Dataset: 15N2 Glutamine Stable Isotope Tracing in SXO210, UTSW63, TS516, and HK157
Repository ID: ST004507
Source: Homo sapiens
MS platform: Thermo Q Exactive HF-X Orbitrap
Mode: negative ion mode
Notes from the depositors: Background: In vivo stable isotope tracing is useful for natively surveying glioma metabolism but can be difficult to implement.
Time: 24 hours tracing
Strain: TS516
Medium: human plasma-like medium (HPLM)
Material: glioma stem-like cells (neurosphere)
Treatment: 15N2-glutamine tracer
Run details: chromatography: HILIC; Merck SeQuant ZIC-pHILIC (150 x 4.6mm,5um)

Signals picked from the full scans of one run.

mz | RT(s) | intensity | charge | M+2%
536.032 | 531 | 6.7e4 | - | -
542.040 | 531 | 5.9e4 | - | -
161.048 | 531 | 5.1e4 | - | -
174.643 | 531 | 5.0e4 | - | -
135.045 | 531 | 4.0e4 | - | -
389.974 | 531 | 3.7e4 | - | -
174.052 | 532 | 3.4e5 | - | -
174.027 | 532 | 2.7e5 | - | -
261.109 | 532 | 1.6e5 | - | -
224.854 | 532 | 1.5e5 | - | -
315.981 | 532 | 7.5e4 | - | -
440.072 | 532 | 5.7e4 | - | -
212.075 | 532 | 4.8e4 | - | -
95.025 | 532 | 4.2e4 | - | -
185.118 | 532 | 4.1e4 | - | -
162.982 | 532 | 3.6e4 | - | -
278.014 | 532 | 3.5e4 | - | -
131.035 | 533 | 5.7e5 | - | -
163.061 | 533 | 8.7e4 | - | -
154.966 | 533 | 3.8e4 | - | -
259.016 | 534 | 3.3e5 | - | -
345.010 | 534 | 2.8e5 | - | -
360.984 | 534 | 1.8e5 | - | -
427.013 | 534 | 8.7e4 | - | -
405.032 | 534 | 7.2e4 | - | -
442.987 | 534 | 7.2e4 | - | -
384.832 | 534 | 7.2e4 | - | -
259.022 | 534 | 6.7e4 | - | -
324.026 | 534 | 4.6e4 | - | -
117.055 | 534 | 4.5e4 | - | -
139.975 | 534 | 4.0e4 | - | -
167.997 | 536 | 5.5e5 | - | -
467.035 | 536 | 1.5e5 | - | -
283.034 | 536 | 8.3e4 | - | -
134.028 | 536 | 7.1e4 | - | -
273.038 | 536 | 6.8e4 | - | -
302.004 | 536 | 4.7e4 | - | -
567.078 | 536 | 4.1e4 | - | -
126.002 | 536 | 3.9e4 | - | -
356.992 | 537 | 4.9e5 | 1 | -
